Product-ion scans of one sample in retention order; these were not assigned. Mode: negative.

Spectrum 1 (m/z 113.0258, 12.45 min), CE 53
质荷比 | 相对强度
--- | ---
68.9958 | 999
84.9912 | 242
85.0299 | 466
113.0261 | 227

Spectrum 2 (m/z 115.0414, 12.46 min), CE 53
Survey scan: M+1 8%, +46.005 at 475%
质荷比 | 相对强度
--- | ---
50.5242 | 805
74.5365 | 999
80.7846 | 924

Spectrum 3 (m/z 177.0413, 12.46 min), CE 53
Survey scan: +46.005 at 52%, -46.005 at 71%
质荷比 | 相对强度
--- | ---
77.3849 | 834
170.5756 | 999

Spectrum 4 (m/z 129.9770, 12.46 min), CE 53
质荷比 | 相对强度
--- | ---
56.3745 | 238
61.9883 | 999
70.7135 | 240
71.5700 | 249
74.8148 | 275
75.0228 | 298
126.3809 | 360

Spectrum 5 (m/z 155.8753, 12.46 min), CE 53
质荷比 | 相对强度
--- | ---
54.9122 | 170
57.9757 | 999
114.8798 | 152
155.8752 | 214

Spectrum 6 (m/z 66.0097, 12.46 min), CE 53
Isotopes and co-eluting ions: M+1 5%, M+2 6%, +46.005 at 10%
质荷比 | 相对强度
--- | ---
64.3659 | 69
66.0097 | 999

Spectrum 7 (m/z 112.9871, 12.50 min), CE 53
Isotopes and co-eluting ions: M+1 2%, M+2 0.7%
质荷比 | 相对强度
--- | ---
50.4666 | 405
57.3486 | 550
66.0829 | 424
68.9958 | 999
78.4208 | 500
103.5799 | 456

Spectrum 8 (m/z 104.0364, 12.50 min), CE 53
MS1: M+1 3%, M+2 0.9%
质荷比 | 相对强度
--- | ---
68.9405 | 84
72.0091 | 652
74.0248 | 999
104.0366 | 519

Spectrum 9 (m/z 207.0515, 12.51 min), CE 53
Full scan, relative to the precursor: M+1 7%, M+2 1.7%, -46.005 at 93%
质荷比 | 相对强度
--- | ---
57.0358 | 462
73.0297 | 783
78.0734 | 523
80.9769 | 540
116.9778 | 572
161.0469 | 999

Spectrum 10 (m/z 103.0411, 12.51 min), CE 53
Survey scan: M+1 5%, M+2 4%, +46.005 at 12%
质荷比 | 相对强度
--- | ---
50.0221 | 220
51.8955 | 223
57.0344 | 551
59.0136 | 765
73.0296 | 661
103.0411 | 999

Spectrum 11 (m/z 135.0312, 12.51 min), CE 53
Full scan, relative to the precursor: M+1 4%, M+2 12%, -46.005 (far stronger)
质荷比 | 相对强度
--- | ---
59.0135 | 148
75.0089 | 999
89.0251 | 168
135.0315 | 436

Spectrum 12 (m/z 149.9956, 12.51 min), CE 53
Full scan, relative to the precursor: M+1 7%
质荷比 | 相对强度
--- | ---
59.0017 | 819
64.4075 | 857
78.5201 | 849
93.6479 | 999

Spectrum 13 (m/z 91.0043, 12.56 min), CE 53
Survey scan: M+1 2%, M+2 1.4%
质荷比 | 相对强度
--- | ---
52.2265 | 750
55.0057 | 875
57.2556 | 788
70.1745 | 962
71.7866 | 999
79.8295 | 914
80.0017 | 848

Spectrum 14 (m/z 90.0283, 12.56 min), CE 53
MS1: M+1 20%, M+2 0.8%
质荷比 | 相对强度
--- | ---
50.6116 | 43
54.5413 | 42
81.0421 | 38
81.1476 | 45
90.0284 | 999

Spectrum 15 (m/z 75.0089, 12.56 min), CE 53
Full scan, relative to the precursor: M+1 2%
质荷比 | 相对强度
--- | ---
61.3746 | 130
75.0091 | 999

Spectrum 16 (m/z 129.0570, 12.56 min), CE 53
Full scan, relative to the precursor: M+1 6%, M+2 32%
质荷比 | 相对强度
--- | ---
51.2366 | 414
67.9024 | 490
84.9437 | 999
89.1400 | 533
95.9737 | 488
113.3390 | 739

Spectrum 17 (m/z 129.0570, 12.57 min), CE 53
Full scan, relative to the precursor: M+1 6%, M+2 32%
质荷比 | 相对强度
--- | ---
58.9490 | 432
70.0382 | 400
85.0665 | 999
113.0374 | 644

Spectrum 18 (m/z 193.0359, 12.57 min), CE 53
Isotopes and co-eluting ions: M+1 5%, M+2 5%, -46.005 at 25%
质荷比 | 相对强度
--- | ---
54.2900 | 980
60.4312 | 999
64.5228 | 859
64.5530 | 778
82.8768 | 874
83.3157 | 886
119.4617 | 924

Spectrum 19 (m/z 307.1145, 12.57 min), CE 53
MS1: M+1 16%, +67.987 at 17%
质荷比 | 相对强度
--- | ---
91.9770 | 735
96.0549 | 593
103.9378 | 562
113.0441 | 772
145.0632 | 999
249.7544 | 580

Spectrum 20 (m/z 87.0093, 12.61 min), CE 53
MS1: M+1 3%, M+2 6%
质荷比 | 相对强度
--- | ---
53.2476 | 221
87.0096 | 999

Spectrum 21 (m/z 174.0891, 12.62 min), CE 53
质荷比 | 相对强度
--- | ---
57.9919 | 41
61.9882 | 999
113.0904 | 45
131.0837 | 628

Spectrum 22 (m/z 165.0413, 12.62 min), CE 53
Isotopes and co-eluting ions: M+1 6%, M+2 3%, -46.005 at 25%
质荷比 | 相对强度
--- | ---
63.3045 | 293
64.3170 | 357
64.7910 | 318
75.0091 | 973
80.6058 | 327
165.0414 | 999

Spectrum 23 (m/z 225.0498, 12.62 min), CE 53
质荷比 | 相对强度
--- | ---
56.9192 | 124
72.0093 | 482
122.1061 | 186
138.9091 | 168
225.0504 | 999

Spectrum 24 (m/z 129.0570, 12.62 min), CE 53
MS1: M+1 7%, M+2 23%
质荷比 | 相对强度
--- | ---
62.6006 | 597
80.2060 | 728
85.0667 | 999
87.1984 | 630

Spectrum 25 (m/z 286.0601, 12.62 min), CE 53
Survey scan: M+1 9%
质荷比 | 相对强度
--- | ---
79.9576 | 999
91.9744 | 202
124.0086 | 720
130.1702 | 190

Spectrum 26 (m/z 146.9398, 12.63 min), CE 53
质荷比 | 相对强度
--- | ---
57.3636 | 171
59.8342 | 192
61.8936 | 151
61.9884 | 999
63.5009 | 152
64.6651 | 164
77.8677 | 158
78.2531 | 165
89.4121 | 179
138.7719 | 194

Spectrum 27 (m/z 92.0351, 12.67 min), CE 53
质荷比 | 相对强度
--- | ---
55.6470 | 87
92.0352 | 999

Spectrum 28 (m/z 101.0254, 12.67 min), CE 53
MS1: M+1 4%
质荷比 | 相对强度
--- | ---
50.0157 | 376
57.0343 | 445
59.0137 | 879
59.9717 | 373
71.0140 | 664
73.0296 | 706
101.0257 | 999

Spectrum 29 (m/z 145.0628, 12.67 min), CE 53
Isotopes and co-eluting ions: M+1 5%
质荷比 | 相对强度
--- | ---
64.2695 | 543
85.3181 | 639
96.4797 | 664
127.0527 | 999
131.4628 | 603
145.0626 | 999

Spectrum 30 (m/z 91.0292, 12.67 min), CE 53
质荷比 | 相对强度
--- | ---
50.3848 | 133
61.5786 | 179
91.0293 | 999

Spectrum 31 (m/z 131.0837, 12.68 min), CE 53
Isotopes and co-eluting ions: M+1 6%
质荷比 | 相对强度
--- | ---
53.4107 | 204
54.0557 | 211
55.1340 | 187
69.2765 | 209
75.6196 | 199
79.3999 | 208
88.0410 | 999

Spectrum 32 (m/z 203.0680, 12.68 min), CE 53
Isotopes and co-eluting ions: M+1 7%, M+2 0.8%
质荷比 | 相对强度
--- | ---
74.0247 | 449
77.9732 | 379
142.0711 | 536
161.8150 | 390
186.0610 | 999

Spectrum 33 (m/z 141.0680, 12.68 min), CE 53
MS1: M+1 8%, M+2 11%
质荷比 | 相对强度
--- | ---
63.6471 | 504
63.7010 | 485
82.7030 | 532
91.1016 | 585
95.4230 | 601
111.1787 | 633
141.0682 | 999

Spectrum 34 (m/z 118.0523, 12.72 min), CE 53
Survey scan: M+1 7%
质荷比 | 相对强度
--- | ---
56.9942 | 135
72.0092 | 590
74.0250 | 999
118.0522 | 210

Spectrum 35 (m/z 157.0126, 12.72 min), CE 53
质荷比 | 相对强度
--- | ---
84.9197 | 323
89.0251 | 999
91.9719 | 346

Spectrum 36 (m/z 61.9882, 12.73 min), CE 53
质荷比 | 相对强度
--- | ---
61.9883 | 999

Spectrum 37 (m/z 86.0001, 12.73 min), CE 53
质荷比 | 相对强度
--- | ---
52.4369 | 372
52.6018 | 272
56.4129 | 315
57.4384 | 264
69.0840 | 362
74.8103 | 327
86.0001 | 999

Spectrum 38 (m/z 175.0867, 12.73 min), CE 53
质荷比 | 相对强度
--- | ---
131.0476 | 65
131.0838 | 336
132.0877 | 999

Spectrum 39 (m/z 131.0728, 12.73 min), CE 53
质荷比 | 相对强度
--- | ---
83.0621 | 999
85.0776 | 404
113.0735 | 664

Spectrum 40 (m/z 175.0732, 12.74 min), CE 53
质荷比 | 相对强度
--- | ---
131.0473 | 43
131.0839 | 315
132.0877 | 999

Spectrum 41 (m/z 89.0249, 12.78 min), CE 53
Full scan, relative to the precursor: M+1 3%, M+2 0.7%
质荷比 | 相对强度
--- | ---
71.0138 | 30
87.0094 | 22
89.0251 | 999

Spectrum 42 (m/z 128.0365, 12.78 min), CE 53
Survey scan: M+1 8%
质荷比 | 相对强度
--- | ---
63.0565 | 308
105.9268 | 322
128.0366 | 999

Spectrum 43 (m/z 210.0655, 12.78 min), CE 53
质荷比 | 相对强度
--- | ---
78.0434 | 543
90.0977 | 512
129.1549 | 575
131.0840 | 999
157.1207 | 599

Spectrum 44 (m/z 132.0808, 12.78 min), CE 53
质荷比 | 相对强度
--- | ---
53.6376 | 336
57.4289 | 303
81.1968 | 353
88.0411 | 999
92.2947 | 363

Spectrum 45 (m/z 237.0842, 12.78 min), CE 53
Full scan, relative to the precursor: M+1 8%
质荷比 | 相对强度
--- | ---
61.9883 | 999
109.0845 | 322
115.8919 | 292
139.0950 | 293
140.9908 | 290
166.0768 | 260
232.1523 | 306

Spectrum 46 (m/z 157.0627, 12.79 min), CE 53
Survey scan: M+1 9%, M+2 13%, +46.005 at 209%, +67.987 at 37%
质荷比 | 相对强度
--- | ---
51.0390 | 307
52.7425 | 280
62.3911 | 341
67.3694 | 300
79.5216 | 323
89.0252 | 999
106.4999 | 348
126.5808 | 382
157.0632 | 639

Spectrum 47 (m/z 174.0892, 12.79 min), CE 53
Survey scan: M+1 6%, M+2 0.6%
质荷比 | 相对强度
--- | ---
53.1653 | 163
65.6176 | 174
74.7735 | 185
95.1714 | 188
131.0837 | 415
133.0882 | 999
143.4955 | 179

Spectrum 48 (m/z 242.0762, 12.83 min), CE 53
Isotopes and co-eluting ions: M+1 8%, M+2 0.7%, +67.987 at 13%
质荷比 | 相对强度
--- | ---
67.6466 | 726
79.7906 | 741
112.4469 | 745
132.0877 | 999
163.2869 | 698
219.6341 | 834

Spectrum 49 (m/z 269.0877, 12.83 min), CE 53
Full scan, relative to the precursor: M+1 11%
质荷比 | 相对强度
--- | ---
55.3021 | 898
89.0254 | 966
97.3663 | 889
104.2756 | 926
125.9016 | 999
135.4514 | 898
138.0585 | 979
219.4230 | 928
224.3062 | 926

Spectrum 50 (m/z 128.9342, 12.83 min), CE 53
质荷比 | 相对强度
--- | ---
84.9436 | 999
90.1205 | 901
90.1256 | 975
103.1891 | 838
119.3614 | 867
121.4949 | 804

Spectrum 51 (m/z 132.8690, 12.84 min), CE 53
质荷比 | 相对强度
--- | ---
53.8225 | 171
57.0879 | 176
57.2177 | 172
66.2878 | 197
75.3669 | 202
75.3721 | 207
85.0964 | 195
108.4858 | 187
132.8692 | 999

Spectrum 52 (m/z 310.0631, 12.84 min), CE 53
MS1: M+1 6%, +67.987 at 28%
质荷比 | 相对强度
--- | ---
87.3090 | 829
103.7555 | 979
120.2347 | 888
127.5004 | 999

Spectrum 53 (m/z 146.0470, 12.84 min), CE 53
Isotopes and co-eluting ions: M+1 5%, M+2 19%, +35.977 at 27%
质荷比 | 相对强度
--- | ---
50.6552 | 519
62.2293 | 475
66.3977 | 565
69.1459 | 546
102.0568 | 999
107.3083 | 568
131.8382 | 511

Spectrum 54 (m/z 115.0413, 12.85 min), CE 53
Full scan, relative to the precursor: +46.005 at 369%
质荷比 | 相对强度
--- | ---
60.6008 | 722
63.9278 | 672
79.7718 | 784
85.0995 | 999
86.4732 | 740

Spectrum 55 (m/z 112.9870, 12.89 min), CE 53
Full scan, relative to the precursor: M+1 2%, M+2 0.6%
质荷比 | 相对强度
--- | ---
53.7460 | 239
54.3777 | 196
55.9338 | 214
68.9957 | 999
71.4839 | 252
72.5140 | 233
96.2100 | 362

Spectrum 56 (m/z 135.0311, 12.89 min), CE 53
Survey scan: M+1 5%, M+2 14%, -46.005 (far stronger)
质荷比 | 相对强度
--- | ---
59.0136 | 210
75.0089 | 999
89.0247 | 128
135.0310 | 635

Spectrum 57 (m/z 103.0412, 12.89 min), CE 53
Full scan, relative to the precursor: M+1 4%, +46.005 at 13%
质荷比 | 相对强度
--- | ---
57.0343 | 484
59.0137 | 477
73.0296 | 999
103.0413 | 626

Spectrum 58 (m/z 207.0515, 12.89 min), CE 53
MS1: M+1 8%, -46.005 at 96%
质荷比 | 相对强度
--- | ---
78.0496 | 805
125.9054 | 926
150.0715 | 855
161.0470 | 999
184.9581 | 819

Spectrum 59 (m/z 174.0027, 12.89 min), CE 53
质荷比 | 相对强度
--- | ---
61.9882 | 532
131.0838 | 999

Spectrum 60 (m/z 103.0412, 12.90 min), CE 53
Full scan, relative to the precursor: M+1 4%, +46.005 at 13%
质荷比 | 相对强度
--- | ---
53.2324 | 161
63.7783 | 181
65.3069 | 255
66.8210 | 214
72.0092 | 576
74.0250 | 999
87.6385 | 239

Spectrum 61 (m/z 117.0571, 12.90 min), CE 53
质荷比 | 相对强度
--- | ---
59.0137 | 528
71.0506 | 826
73.0292 | 623
99.9270 | 999
117.0574 | 838

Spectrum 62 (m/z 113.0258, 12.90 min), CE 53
质荷比 | 相对强度
--- | ---
59.5376 | 211
68.9958 | 999
85.0302 | 294
86.6280 | 260
89.2546 | 231
91.9742 | 283

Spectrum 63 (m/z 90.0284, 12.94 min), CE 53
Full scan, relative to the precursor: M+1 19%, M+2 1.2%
质荷比 | 相对强度
--- | ---
50.6723 | 32
66.9779 | 37
73.4394 | 37
81.3182 | 40
90.0284 | 999

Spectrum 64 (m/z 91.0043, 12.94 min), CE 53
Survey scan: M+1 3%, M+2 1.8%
质荷比 | 相对强度
--- | ---
57.1378 | 881
57.3898 | 877
62.6406 | 909
72.1150 | 999

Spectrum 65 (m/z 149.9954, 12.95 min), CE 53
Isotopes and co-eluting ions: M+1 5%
质荷比 | 相对强度
--- | ---
50.4470 | 422
53.5667 | 421
54.2699 | 446
55.9593 | 409
57.5185 | 398
64.7912 | 413
82.7765 | 537
85.8586 | 455
91.9725 | 569
104.6563 | 563
120.3513 | 588
149.9957 | 999

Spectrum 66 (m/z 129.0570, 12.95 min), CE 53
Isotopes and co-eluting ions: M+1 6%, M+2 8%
质荷比 | 相对强度
--- | ---
50.3913 | 868
50.5605 | 796
54.7320 | 702
55.6824 | 736
59.8569 | 999
64.5176 | 796
70.1089 | 732
84.4735 | 968
92.5313 | 772
95.9609 | 792

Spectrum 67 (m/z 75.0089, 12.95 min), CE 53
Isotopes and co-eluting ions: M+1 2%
质荷比 | 相对强度
--- | ---
71.5787 | 110
75.0090 | 999

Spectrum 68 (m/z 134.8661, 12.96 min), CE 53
质荷比 | 相对强度
--- | ---
53.0505 | 97
72.9933 | 160
75.0089 | 563
134.8666 | 999

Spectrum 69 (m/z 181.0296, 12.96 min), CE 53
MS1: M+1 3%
质荷比 | 相对强度
--- | ---
57.9753 | 105
60.9559 | 77
63.0434 | 84
63.8981 | 83
66.0410 | 89
68.9009 | 88
79.9576 | 999
80.9655 | 119
84.0095 | 81
103.8614 | 82
106.9822 | 109
181.0296 | 446

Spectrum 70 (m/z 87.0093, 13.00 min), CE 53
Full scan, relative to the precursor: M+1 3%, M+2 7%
质荷比 | 相对强度
--- | ---
55.7874 | 172
68.7807 | 165
69.5004 | 162
69.7415 | 237
73.1573 | 203
75.9532 | 175
77.5720 | 177
87.0092 | 999

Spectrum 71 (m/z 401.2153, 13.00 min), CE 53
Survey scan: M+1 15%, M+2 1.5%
质荷比 | 相对强度
--- | ---
56.0602 | 82
69.0410 | 80
80.9862 | 93
83.9772 | 95
91.9748 | 142
131.0837 | 639
166.0879 | 194
173.1054 | 195
187.9604 | 95
200.1767 | 107
401.2160 | 999

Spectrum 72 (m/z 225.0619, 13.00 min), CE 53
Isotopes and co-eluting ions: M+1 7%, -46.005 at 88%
质荷比 | 相对强度
--- | ---
53.0497 | 775
90.0083 | 999
138.9372 | 956
169.2043 | 792

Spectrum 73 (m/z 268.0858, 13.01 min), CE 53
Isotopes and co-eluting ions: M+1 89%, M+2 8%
质荷比 | 相对强度
--- | ---
89.0074 | 624
137.8245 | 317
167.0394 | 799
268.0860 | 999

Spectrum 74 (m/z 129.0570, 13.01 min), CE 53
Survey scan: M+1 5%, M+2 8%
质荷比 | 相对强度
--- | ---
70.0260 | 652
85.0662 | 903
91.9745 | 999
100.9684 | 840

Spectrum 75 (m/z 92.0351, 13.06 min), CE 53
质荷比 | 相对强度
--- | ---
52.9279 | 99
62.9474 | 96
77.0921 | 123
92.0351 | 999

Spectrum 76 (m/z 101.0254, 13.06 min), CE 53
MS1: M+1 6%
质荷比 | 相对强度
--- | ---
50.2519 | 360
73.0297 | 999
81.5648 | 445
86.4167 | 375
86.8907 | 521
90.1786 | 346
91.3147 | 408
91.9760 | 399

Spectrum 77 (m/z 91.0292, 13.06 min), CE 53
质荷比 | 相对强度
--- | ---
57.4384 | 301
63.1020 | 281
65.2949 | 386
81.1820 | 357
88.0359 | 371
91.0294 | 999

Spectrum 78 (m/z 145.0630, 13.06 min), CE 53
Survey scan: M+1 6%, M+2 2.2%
质荷比 | 相对强度
--- | ---
50.3623 | 936
59.5759 | 784
60.6513 | 787
101.0493 | 853
143.0065 | 999

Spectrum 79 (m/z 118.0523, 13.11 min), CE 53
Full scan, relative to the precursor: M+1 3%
质荷比 | 相对强度
--- | ---
71.9934 | 173
72.0093 | 559
74.0249 | 999
118.0525 | 287

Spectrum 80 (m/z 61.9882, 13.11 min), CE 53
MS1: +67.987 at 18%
质荷比 | 相对强度
--- | ---
61.9883 | 999

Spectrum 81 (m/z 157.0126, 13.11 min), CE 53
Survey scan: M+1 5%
质荷比 | 相对强度
--- | ---
54.0815 | 130
62.9327 | 144
89.0251 | 999
89.0300 | 160
154.9489 | 157

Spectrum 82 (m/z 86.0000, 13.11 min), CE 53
质荷比 | 相对强度
--- | ---
55.7341 | 183
86.0001 | 999

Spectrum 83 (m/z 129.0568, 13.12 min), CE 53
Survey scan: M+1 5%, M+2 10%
质荷比 | 相对强度
--- | ---
84.9698 | 312
85.0665 | 999
88.8144 | 323
99.7706 | 304
125.2415 | 370

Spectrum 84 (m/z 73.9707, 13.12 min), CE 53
质荷比 | 相对强度
--- | ---
53.0531 | 999

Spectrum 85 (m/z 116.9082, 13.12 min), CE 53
质荷比 | 相对强度
--- | ---
53.0062 | 285
59.0137 | 369
65.0273 | 416
91.9732 | 438
92.9016 | 364
99.9269 | 999
107.9965 | 371

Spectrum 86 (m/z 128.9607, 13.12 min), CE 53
质荷比 | 相对强度
--- | ---
54.1050 | 573
55.7174 | 599
62.2516 | 563
63.9921 | 602
65.8358 | 597
70.3478 | 747
71.3551 | 557
71.4497 | 600
84.9434 | 999
89.4875 | 624

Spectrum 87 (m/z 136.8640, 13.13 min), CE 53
质荷比 | 相对强度
--- | ---
84.0165 | 196
93.0354 | 999
106.0729 | 178
136.8640 | 839

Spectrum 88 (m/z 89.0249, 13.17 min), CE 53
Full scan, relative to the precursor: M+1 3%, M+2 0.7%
质荷比 | 相对强度
--- | ---
71.0139 | 27
87.0094 | 18
89.0250 | 999

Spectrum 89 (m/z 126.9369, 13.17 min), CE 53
质荷比 | 相对强度
--- | ---
66.3527 | 485
74.8853 | 486
82.9463 | 999

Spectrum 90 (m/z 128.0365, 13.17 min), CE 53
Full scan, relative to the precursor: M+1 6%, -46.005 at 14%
质荷比 | 相对强度
--- | ---
51.0808 | 215
53.9151 | 269
69.9999 | 286
71.9689 | 250
128.0365 | 999

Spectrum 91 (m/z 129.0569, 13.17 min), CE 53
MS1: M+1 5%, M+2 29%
质荷比 | 相对强度
--- | ---
74.0249 | 438
85.0664 | 999
87.0569 | 428
101.0154 | 360

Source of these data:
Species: Rattus norvegicus
Acquired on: Thermo Q Exactive Orbitrap
Sample: dose: 15 mg/kg/day; health: chronic social isolation (depression model); treatment: fluoxetine; material: serum; time: 3 weeks treatment; group: Chronic social isolation
Project: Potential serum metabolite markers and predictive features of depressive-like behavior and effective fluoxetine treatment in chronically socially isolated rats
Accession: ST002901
